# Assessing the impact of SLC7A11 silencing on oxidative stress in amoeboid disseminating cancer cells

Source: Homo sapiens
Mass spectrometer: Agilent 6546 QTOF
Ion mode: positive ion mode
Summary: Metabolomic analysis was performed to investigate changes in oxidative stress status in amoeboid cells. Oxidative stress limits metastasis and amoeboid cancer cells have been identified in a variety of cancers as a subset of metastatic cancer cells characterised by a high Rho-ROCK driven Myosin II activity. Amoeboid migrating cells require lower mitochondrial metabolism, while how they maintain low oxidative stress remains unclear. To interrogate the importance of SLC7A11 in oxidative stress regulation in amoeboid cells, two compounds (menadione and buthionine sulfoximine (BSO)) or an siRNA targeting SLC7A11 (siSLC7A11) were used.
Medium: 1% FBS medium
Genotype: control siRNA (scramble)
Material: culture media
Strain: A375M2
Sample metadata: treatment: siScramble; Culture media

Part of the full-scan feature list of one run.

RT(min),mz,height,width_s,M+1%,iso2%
12.85,1069.658,3.9e4,7,-,-
12.85,1222.337,3.9e4,8,-,-
12.85,1069.406,3.0e4,7,87,-
12.85,1221.889,2.9e4,6,52,-
12.85,1222.748,2.5e4,6,-,-
12.85,1425.535,2.5e4,9,114,-
12.85,1425.372,2.0e4,6,133,-
12.85,950.693,1.8e4,6,102,-
12.85,1225.448,1.5e4,7,-,-
12.85,1225.172,1.3e4,6,-,-
12.85,1070.161,1.2e4,6,-,-
12.85,950.585,1.2e4,5,164,-
12.85,1247.610,1.2e4,5,-,-
12.85,1221.745,1.2e4,7,-,-
12.85,1225.463,1.1e4,7,-,-
12.85,951.140,1.1e4,6,-,-
12.85,1429.360,1.1e4,7,-,-
12.85,1072.405,1.1e4,6,-,-
12.85,1426.544,1.1e4,7,-,-
12.85,1429.701,1.0e4,6,-,-
12.85,1429.198,9.9e3,8,132,-
12.85,1225.751,9.6e3,5,-,-
12.85,1074.517,9.2e3,6,-,-
12.85,1247.752,8.7e3,6,-,-
12.85,1072.159,8.4e3,4,-,-
12.85,1247.324,8.2e3,6,-,-
12.85,1429.220,8.2e3,7,160,-
12.85,1227.890,8.2e3,6,-,-
12.85,1227.591,8.1e3,7,-,-
12.85,1426.703,7.7e3,7,-,-
12.85,1425.397,7.1e3,7,140,-
12.85,1455.188,7.0e3,9,-,-
12.85,1252.868,7.0e3,4,-,-
12.85,1432.202,6.3e3,8,-,-
12.85,1227.448,6.2e3,6,-,-
12.87,1222.610,3.6e4,6,-,-
12.87,1069.534,3.2e4,7,90,-
12.87,1425.871,2.9e4,8,-,-
12.87,1426.205,1.9e4,8,26,-
12.87,950.810,1.8e4,6,-,-
12.87,1426.370,1.7e4,8,-,-
12.87,1429.379,1.4e4,9,-,-
12.87,950.795,1.4e4,9,-,-
12.87,1225.604,1.4e4,7,-,-
12.87,1225.311,1.2e4,7,-,-
12.87,1429.718,1.1e4,6,-,-
12.87,1247.455,1.1e4,5,-,-
12.87,1069.159,1.0e4,6,-,-
12.87,1247.595,8.4e3,7,-,-
12.87,1072.524,8.0e3,5,-,-
12.87,1223.063,7.6e3,5,-,-
12.87,1225.338,7.5e3,9,-,-
12.87,1455.036,6.6e3,9,-,-
12.88,1222.774,1.7e4,8,-,-
12.88,209.113,1.2e4,4,-,-
12.88,1227.613,8.5e3,6,-,-
12.88,1426.244,7.0e3,6,-,-
12.88,1247.182,6.5e3,6,-,-
12.88,1225.731,6.3e3,9,-,-
12.90,291.115,3.6e4,5,-,-
12.90,158.024,1.5e4,11,-,-
12.90,304.091,1.4e4,11,-,-
12.90,220.039,1.1e4,10,-,-
12.90,1425.211,8.4e3,7,-,-
12.90,416.161,7.6e3,4,-,-
12.92,230.044,3.4e4,11,14,-
12.92,1183.301,3.4e4,7,60,39
12.92,619.117,3.4e4,10,29,20
12.92,201.066,3.2e4,11,-,-
12.92,114.035,2.8e4,12,-,-
12.92,217.060,1.5e4,10,-,-
12.92,126.053,7.7e3,11,-,-
12.92,1240.465,7.4e3,11,-,-
12.93,176.067,1.4e4,12,-,-
12.93,1240.040,1.4e4,11,-,-
12.93,1085.280,1.1e4,11,-,-
12.93,1240.179,1.1e4,13,-,-
12.93,1085.415,8.9e3,9,-,-
12.93,444.111,7.9e3,9,-,-
12.93,1446.540,7.7e3,10,-,-
12.93,1085.032,7.2e3,6,102,-
12.93,1446.396,6.4e3,11,-,-
12.93,493.160,6.2e3,4,-,-
12.93,184.039,6.1e3,7,-,-
12.95,1239.900,1.0e4,8,-,-
12.95,1239.914,7.8e3,9,-,-
12.95,404.120,7.4e3,12,-,-
12.95,625.125,6.8e3,9,-,-
12.97,1161.319,1.5e4,9,63,46
12.97,1240.326,1.1e4,10,-,-
12.97,1085.299,8.8e3,6,-,-
12.97,795.072,8.1e3,12,-,-
12.97,1240.340,7.6e3,12,-,-
12.97,257.055,7.5e3,8,-,-
12.97,1240.611,6.5e3,11,-,-
12.97,1240.754,6.3e3,8,-,-
12.98,1446.709,8.6e3,15,-,-
12.98,1085.160,8.1e3,11,-,-
12.98,1446.884,7.0e3,8,-,-
12.98,1446.556,6.9e3,4,92,-
